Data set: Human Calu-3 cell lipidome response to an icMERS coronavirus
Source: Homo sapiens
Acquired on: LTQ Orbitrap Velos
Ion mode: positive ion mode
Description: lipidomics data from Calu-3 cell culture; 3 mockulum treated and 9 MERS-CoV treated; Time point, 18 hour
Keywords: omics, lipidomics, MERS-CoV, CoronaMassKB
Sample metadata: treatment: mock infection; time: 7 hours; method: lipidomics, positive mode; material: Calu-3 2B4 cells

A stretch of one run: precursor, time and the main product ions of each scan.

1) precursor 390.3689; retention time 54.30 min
109.102(278),181.933(237),292.300(7866),330.966(421),381.144(277),390.371(10000)

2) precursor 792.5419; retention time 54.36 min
184.026(2445),605.657(307),606.668(745),607.659(1924),651.606(10000)

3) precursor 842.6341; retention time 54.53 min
146.982(681),184.073(10000),308.006(974),310.003(670),464.356(336),637.509(373),657.574(1975),659.503(1716)

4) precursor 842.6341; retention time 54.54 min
183.970(438),464.454(392),629.600(320),655.755(1111),656.707(1884),657.662(10000),701.642(1295),782.740(423),783.626(2988),784.701(2269),824.754(723)

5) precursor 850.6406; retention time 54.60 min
222.029(391),566.369(420),651.652(10000),665.646(648),709.596(305),749.648(1069),752.763(384),763.617(364),768.656(3040),791.748(407),792.693(864),832.846(520)

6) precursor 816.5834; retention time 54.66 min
184.033(8379),550.417(1338),605.637(717),631.682(10000),675.663(867),718.555(419),755.747(492),756.659(5532),757.622(8594),773.623(306)

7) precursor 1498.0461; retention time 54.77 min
364.407(557),385.325(461),706.847(467),716.745(612),718.794(502),731.628(2634),732.687(6401),746.826(1076),748.738(1294),749.726(2380),750.786(778),766.678(10000),767.681(2167),780.767(2319),782.745(1213),792.795(1204),793.792(533),794.808(604),808.806(614),915.538(776),949.761(2086),950.770(3357)

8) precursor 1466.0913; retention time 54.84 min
718.682(5591),719.651(10000),720.671(3970),731.856(2791),732.668(8740),733.775(1223),734.666(7764),735.676(3020),746.688(5435),747.716(3928),748.651(5098),749.764(1002),760.636(492),761.678(758),762.799(612),774.743(568),792.606(696),917.747(3347),918.712(4546),930.654(713),931.710(649),1407.167(1768)

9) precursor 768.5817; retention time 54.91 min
183.996(10000),184.991(1718),186.002(369),527.415(576),627.609(382),708.639(673),709.540(1450)

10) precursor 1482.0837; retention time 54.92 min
716.624(7422),717.735(6846),730.717(935),731.713(1512),734.702(1116),735.753(1949),736.745(2363),737.754(1390),741.556(1315),747.859(1642),748.723(1234),749.777(1055),763.845(804),764.679(1071),766.678(7852),767.694(10000),780.959(2048),781.700(1036),1116.358(1283),1123.490(672),1124.884(1004),1424.207(792)

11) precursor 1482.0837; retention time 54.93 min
690.680(842),716.664(7319),730.689(1235),734.728(3945),735.663(6597),736.743(2878),740.715(1497),745.680(533),746.684(4902),747.682(6104),748.687(5298),749.773(1039),750.704(1283),760.722(898),761.765(1652),762.730(644),764.501(1300),766.666(10000),780.674(1783),792.745(574),806.769(475),1423.206(1669)

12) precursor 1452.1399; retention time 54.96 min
716.732(390),717.970(870),718.692(10000),732.728(1172),734.644(6719),735.638(545),748.678(1462),901.764(348),917.696(1005),1393.186(523)

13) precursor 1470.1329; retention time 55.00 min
734.674(6455),735.648(10000),736.612(5684),748.650(922),749.638(1433),750.620(894),917.729(338),918.668(616),919.656(419),1411.085(542)

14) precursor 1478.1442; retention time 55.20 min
717.692(461),718.636(10000),732.600(1130),734.596(1508),744.643(2534),748.616(309),760.604(6968),761.652(304),774.650(1567),943.681(1082),1419.117(622)

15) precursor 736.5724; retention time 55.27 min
184.073(10000),185.077(2532),186.078(1037)

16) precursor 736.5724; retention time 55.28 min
183.987(10000),185.001(3005),185.970(1048)

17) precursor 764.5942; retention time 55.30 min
125.000(407),184.073(10000),185.077(4412),186.078(4548),187.081(969)

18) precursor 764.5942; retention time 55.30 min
184.012(10000),184.991(5210),186.004(5483),187.005(1099),705.663(981)

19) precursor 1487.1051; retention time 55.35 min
668.765(4851),719.680(3293),723.281(491),732.596(4421),742.681(3208),744.666(776),745.674(2417),769.754(10000),782.821(7847),783.885(8145),795.730(1503),926.709(2590)

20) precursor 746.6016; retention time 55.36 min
183.988(3337),184.996(633),386.250(888),481.256(507),605.538(1656),623.583(748),703.523(10000)

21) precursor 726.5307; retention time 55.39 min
361.275(1992),362.265(3196),363.309(1637),364.277(8813),365.252(10000),366.243(4006),601.606(447),707.610(1864),708.589(2886)

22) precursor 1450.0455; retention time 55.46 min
361.238(1218),362.243(789),364.245(2559),365.257(1750),366.315(384),583.536(542),584.531(880),585.491(582),690.645(399),706.596(368),707.616(449),724.548(6372),725.576(10000),726.575(5811),760.629(556),946.696(880),947.813(2272),948.812(2207)

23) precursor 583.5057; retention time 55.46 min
135.051(415),157.057(363),185.128(312),187.092(361),201.211(616),203.150(848),267.221(593),269.221(1698),271.285(501),277.319(715),279.282(10000),281.280(356),285.237(1641),287.243(511),305.308(362),381.438(316),425.465(521),491.583(1465),509.561(821),547.563(392),565.610(2607)

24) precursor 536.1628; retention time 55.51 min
147.066(1694),149.045(5054),167.056(579),221.085(1422),223.064(983),225.043(505),239.096(381),281.052(10000),299.062(6226),326.966(1824),341.018(1454),344.977(2168),355.071(307),359.029(922),415.038(2998)

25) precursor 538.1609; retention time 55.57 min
147.066(2605),149.045(8105),150.044(978),151.041(1930),167.055(773),221.085(1677),223.066(1350),281.051(8838),282.052(4233),283.048(10000),299.061(5864),300.062(2703),301.059(6621),328.963(1772),341.017(862),343.015(1970),344.976(801),346.974(2256),361.026(1560),415.036(1215),416.037(1681),417.035(9263)

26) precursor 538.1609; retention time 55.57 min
281.063(970),282.049(531),283.079(1313),504.475(340),505.167(4214),520.229(621),521.192(10000)

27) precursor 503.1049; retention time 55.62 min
147.066(3618),149.045(9893),167.056(1153),221.085(2888),239.095(821),281.051(10000),299.062(6353),326.966(3354),341.018(2520),344.977(3740),359.029(1620),415.037(5474)

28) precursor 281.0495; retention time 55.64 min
77.091(440),81.055(1026),114.070(882),128.002(775),129.093(548),137.057(479),142.032(720),149.007(480),151.180(473),153.112(964),154.141(456),175.165(733),179.186(868),203.234(495),245.156(3364),246.278(5733),263.237(9888),264.271(10000),265.122(1531),267.125(3313),268.077(483),269.153(1418)

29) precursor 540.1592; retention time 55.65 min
147.066(1956),149.045(4609),150.044(1267),151.042(3721),223.079(1218),281.051(2788),282.052(3147),283.048(10000),284.049(3594),285.046(3857),299.062(1823),300.062(2054),301.059(6289),302.059(2167),303.057(2477),330.961(1151),343.015(1315),346.974(1287),348.971(1249),417.034(2329),418.034(1798),419.033(7036)

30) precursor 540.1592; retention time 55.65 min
282.034(330),283.034(1271),284.046(498),285.023(588),506.244(422),507.162(4302),522.284(955),523.176(10000)

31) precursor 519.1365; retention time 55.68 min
147.066(2057),149.045(5596),167.056(481),221.085(1389),223.064(798),225.044(415),239.094(407),281.051(10000),299.062(6533),326.966(1807),341.018(1405),344.976(2238),359.029(999),415.037(2183)

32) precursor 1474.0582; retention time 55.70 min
361.298(797),387.443(559),390.387(1120),510.307(400),583.585(519),609.656(602),706.627(1475),724.042(818),724.704(4392),730.860(938),732.748(627),744.795(606),750.592(10000),769.163(419),782.646(347),848.733(312),946.952(562),973.027(1752)

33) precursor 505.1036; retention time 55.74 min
147.066(3647),149.045(10000),150.044(1241),151.042(3091),167.055(1031),221.085(1931),223.081(1355),281.051(5078),282.052(2406),283.048(6431),299.062(3477),300.062(1425),301.059(4163),326.964(864),327.967(871),328.963(2690),341.017(916),343.016(1851),344.975(934),346.974(3201),361.026(1388),417.035(5947)

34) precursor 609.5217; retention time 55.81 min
171.095(413),175.017(472),185.117(459),199.105(481),201.154(406),203.088(517),213.098(385),261.256(488),269.233(757),277.269(626),279.223(10000),285.209(503),287.308(603),293.174(437),303.243(420),305.266(2734),311.204(789),355.232(523),517.561(641),535.516(703),573.593(545),591.570(3789)

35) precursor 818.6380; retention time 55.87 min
184.037(10000),504.543(728),505.514(329),552.497(623),605.675(1377),633.800(2800),677.573(1858),758.764(386),759.726(3013),760.694(6807),800.852(699)

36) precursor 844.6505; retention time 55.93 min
184.011(928),631.684(417),659.722(1952),661.761(327),703.688(501),783.934(358),784.661(1593),785.633(10000),786.704(8945),826.794(890)

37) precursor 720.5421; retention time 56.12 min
184.073(10000),185.077(1407),186.078(411),579.525(1536)

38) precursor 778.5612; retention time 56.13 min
90.973(417),105.069(512),146.982(1776),158.890(596),178.994(447),184.073(1948),292.300(602),293.303(835),387.289(4900),388.293(10000),389.295(7026),390.276(1595),391.280(2147),392.285(1118),393.121(572),412.186(481),581.631(583),595.509(718),636.384(465),719.502(4380),778.568(2108)

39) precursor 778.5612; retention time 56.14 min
387.300(1899),388.306(3965),389.309(2825),390.282(7217),391.271(10000),392.263(5557),637.638(537),719.503(2428),759.762(641),760.617(4009)

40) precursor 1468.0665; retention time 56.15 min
387.271(1443),390.375(1327),577.525(8560),578.545(6738),707.772(665),709.693(682),718.508(5049),719.674(3889),733.908(1774),734.673(4131),735.655(4729),742.436(858),750.487(10000),751.544(6118),752.192(712),761.803(1943),762.647(1573),918.879(764),940.765(778),941.942(787),967.791(2920),989.937(510)

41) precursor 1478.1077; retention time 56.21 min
692.703(2576),706.702(346),717.776(530),718.664(10000),730.718(445),732.779(1406),734.751(611),744.721(1265),746.727(375),748.634(696),752.420(465),760.597(6333),774.749(1423),786.620(1222),787.623(418),800.891(365),943.773(877),1419.187(803),1478.118(1403)

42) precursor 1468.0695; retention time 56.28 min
390.407(1434),577.687(6807),706.677(1482),707.814(3701),708.731(1143),718.542(3718),720.825(2019),732.774(3467),733.782(3611),734.708(10000),735.825(2024),736.812(2483),747.832(1272),748.966(4470),750.662(7861),760.652(2324),761.836(3406),762.617(2042),917.711(1611),918.696(997),945.115(895),946.020(879)

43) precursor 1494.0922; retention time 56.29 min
390.281(565),578.724(380),636.739(434),707.863(439),732.721(1031),733.806(2257),734.666(8179),735.649(5264),748.816(1562),749.726(1227),760.644(6357),761.625(10000),762.677(1063),763.698(419),774.739(1064),775.775(913),776.744(951),777.739(1927),917.760(695),918.814(399),944.778(381),1436.126(804)

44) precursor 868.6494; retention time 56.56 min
464.473(458),669.838(323),682.705(346),683.677(10000),770.712(404),781.716(307),783.677(305),786.627(310),808.863(547),809.649(2683),810.692(5547),850.635(1681),851.513(369)

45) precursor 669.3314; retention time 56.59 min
277.268(1249),295.260(10000),339.987(3784),650.433(460),652.221(9600)

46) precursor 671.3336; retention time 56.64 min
277.331(600),295.262(5137),296.260(1761),297.334(2057),340.095(988),341.098(623),341.983(2017),652.461(821),654.205(10000)

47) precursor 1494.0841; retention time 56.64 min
392.310(1096),603.568(5454),627.627(1476),707.683(527),726.657(1105),732.676(1665),733.693(1982),734.614(10000),743.963(594),744.679(3457),748.724(1088),750.635(5073),760.674(9624),761.647(1650),762.685(819),768.622(1161),774.641(1322),776.771(495),787.617(653),917.634(787),994.766(643),1435.190(847)

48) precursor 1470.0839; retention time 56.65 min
363.387(630),364.293(861),365.406(639),579.593(531),603.583(10000),604.568(8379),708.621(612),720.578(469),726.630(4319),727.666(4956),744.565(7891),745.625(7363),751.251(308),884.534(543),943.852(340),967.035(1611),967.954(2808),1330.298(457),1453.148(556)

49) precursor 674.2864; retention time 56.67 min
103.119(408),124.982(426),146.097(489),148.014(456),311.258(7036),339.328(709),358.082(447),364.260(1299),420.798(496),423.728(477),437.358(504),470.931(457),513.701(527),525.244(453),621.332(464),657.878(536),672.149(470),674.289(10000)

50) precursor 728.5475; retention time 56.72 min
363.327(1692),364.300(8638),365.258(10000),366.237(4214),587.530(663),710.591(2402)

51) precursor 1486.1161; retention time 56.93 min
341.792(589),577.747(1495),578.644(2020),614.521(494),627.706(2864),628.681(4871),717.958(634),718.641(5518),719.717(3901),732.784(1344),733.801(388),767.165(550),768.654(10000),769.752(6855),783.706(417),848.836(394),884.739(432),902.888(1227),952.873(518),1128.416(439),1203.891(462),1428.216(1853)

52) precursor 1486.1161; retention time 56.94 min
341.414(590),577.570(1256),627.681(2515),718.633(8843),719.743(301),732.754(1135),768.110(948),768.735(10000),782.684(1259),901.724(568),951.083(330),951.757(705),1427.171(466)

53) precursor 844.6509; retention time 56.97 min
183.993(1587),310.129(760),462.500(1595),463.465(477),484.430(542),560.387(378),604.379(538),633.743(464),645.705(316),658.753(506),659.692(10000),661.617(345),703.743(1924),784.721(1235),785.632(7363),786.676(8354),787.328(365),808.683(316),826.788(2263),827.689(444)

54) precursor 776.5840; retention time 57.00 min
184.004(5781),185.000(1389),185.981(386),359.345(345),364.278(591),387.324(3123),390.303(10000),416.326(457),418.336(1672),591.653(344),635.616(339),758.609(1531)

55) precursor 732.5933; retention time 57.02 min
184.030(10000),577.615(1316),591.642(6592)

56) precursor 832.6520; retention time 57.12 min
146.982(2499),184.073(10000),341.305(463),369.157(565),627.534(887),649.516(5996),773.508(845)

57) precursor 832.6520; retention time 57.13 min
183.945(571),633.695(345),647.680(362),649.566(1526),691.656(305),773.519(10000),774.663(891),789.531(1024)

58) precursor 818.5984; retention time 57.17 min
184.020(10000),508.451(308),550.417(1511),633.679(6538),676.701(646),677.626(1013),758.648(793),759.642(6055),774.530(848),775.601(800)

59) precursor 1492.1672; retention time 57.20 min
718.622(8379),732.653(1249),744.634(744),745.641(438),746.673(610),747.720(454),748.657(697),774.658(10000),788.666(1515),901.617(436),957.695(852),1433.087(621)

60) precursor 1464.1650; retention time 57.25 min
718.668(742),719.762(1320),720.668(10000),734.689(1164),744.672(7041),745.692(1209),746.682(688),758.654(1381),903.709(460),927.717(864),1405.181(609)

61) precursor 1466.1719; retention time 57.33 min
719.931(463),720.772(7983),721.738(10000),722.711(5225),734.687(1069),735.760(1259),736.753(629),744.750(3672),745.734(6680),746.707(5835),747.720(381),758.727(731),759.732(1312),760.736(1172),903.787(385),904.826(423),905.874(315),927.744(355),928.787(967),929.756(857),1407.238(1043)

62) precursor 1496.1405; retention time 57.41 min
98.984(485),125.000(1216),184.073(10000),185.077(1746),186.078(633),1350.825(430)

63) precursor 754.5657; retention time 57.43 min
266.221(406),267.242(394),364.291(8062),365.275(10000),366.265(4546),389.334(2505),390.320(5215),391.313(4287),392.340(725),613.558(3528),695.546(1927),711.530(1613),735.640(617),736.615(3538)
